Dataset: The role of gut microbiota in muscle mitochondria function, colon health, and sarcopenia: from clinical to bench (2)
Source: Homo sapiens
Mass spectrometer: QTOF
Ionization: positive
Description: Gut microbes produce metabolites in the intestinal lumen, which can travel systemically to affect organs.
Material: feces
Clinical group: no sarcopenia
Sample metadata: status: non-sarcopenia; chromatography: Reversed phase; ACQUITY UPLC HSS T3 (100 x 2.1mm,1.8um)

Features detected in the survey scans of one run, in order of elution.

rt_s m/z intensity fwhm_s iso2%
20 959.960 3.0e2 22 -
22 694.137 2.8e2 4 -
25 925.012 2.7e2 2 -
26 130.159 3.2e2 28 -
37 158.964 3.6e2 20 -
41 285.893 9.3e2 2 -
41 518.941 8.8e2 3 -
41 602.942 6.5e2 2 -
41 264.976 6.2e2 3 -
42 139.915 8.9e2 2 -
42 618.915 8.0e2 2 -
42 207.050 7.6e2 3 -
42 447.039 6.3e2 3 -
42 426.983 5.6e2 2 -
42 455.999 5.1e2 2 -
42 120.966 4.7e2 2 -
42 534.916 4.2e2 3 -
42 632.893 3.9e2 2 -
42 558.906 9.2e2 2 -
42 414.896 9.0e2 2 -
42 524.960 8.3e2 2 -
42 318.918 7.3e2 2 -
42 394.904 7.2e2 3 -
42 382.948 6.0e2 2 -
42 480.925 6.0e2 2 -
42 202.969 4.9e2 2 -
42 380.925 4.7e2 2 -
42 334.892 4.7e2 2 -
42 236.915 4.4e2 2 -
43 476.904 8.0e2 3 -
43 496.898 7.3e2 2 -
43 467.103 5.9e2 3 -
43 365.036 5.3e2 3 -
43 545.015 3.8e2 2 -
43 465.011 4.1e2 2 -
43 309.117 2.7e2 2 -
44 369.126 7.0e2 4 -
44 262.069 6.5e2 3 -
44 165.967 6.3e2 3 -
45 114.893 7.7e2 3 -
46 219.026 6.2e2 5 -
47 458.932 8.4e2 2 -
47 474.906 7.2e2 2 -
47 138.939 4.3e2 2 -
48 316.920 7.9e2 2 -
48 332.893 7.6e2 2 -
48 234.917 6.9e2 2 -
48 218.943 5.5e2 2 -
49 325.200 8.4e2 3 -
49 125.001 5.7e2 2 -
49 140.995 5.5e2 3 -
49 170.032 4.2e2 3 -
49 107.126 3.7e2 3 -
50 294.037 8.4e2 2 -
50 244.080 7.8e2 2 -
50 167.116 7.1e2 3 -
50 233.042 5.7e2 3 -
50 217.068 5.7e2 6 -
50 381.079 5.4e2 2 -
50 83.050 4.3e2 2 -
50 357.249 8.7e2 2 -
50 56.050 7.1e2 2 -
50 132.115 5.8e2 2 -
50 117.055 4.3e2 2 -
50 175.119 4.3e2 2 -
50 156.077 3.6e2 2 -
51 130.087 9.0e2 2 -
51 213.123 7.9e2 2 -
51 103.039 3.8e2 2 -
51 123.092 3.5e2 2 -
51 189.160 9.0e2 3 -
51 439.121 7.4e2 2 -
51 296.083 6.8e2 3 -
52 436.121 8.4e2 2 -
52 304.079 4.1e2 3 -
53 225.009 9.1e2 2 -
53 274.966 8.1e2 4 -
53 461.011 5.6e2 2 -
53 278.954 4.7e2 3 -
53 307.015 3.9e2 2 -
53 216.978 3.1e2 4 -
53 101.999 2.6e2 3 -
53 354.942 2.5e2 2 -
54 338.966 8.1e2 3 -
54 317.039 7.8e2 5 -
54 476.990 6.2e2 2 -
54 145.145 9.2e2 3 -
54 349.011 8.1e2 4 -
54 51.477 8.0e2 11 -
54 122.002 7.8e2 7 -
54 203.223 6.2e2 5 -
54 62.991 3.7e2 11 -
55 427.025 8.3e2 5 -
55 364.989 7.4e2 3 -
55 443.002 6.1e2 3 -
55 411.047 5.3e2 4 -
55 262.981 4.5e2 3 -
55 75.982 3.8e2 5 -
55 200.176 3.6e2 4 -
55 137.504 4.9e2 12 -
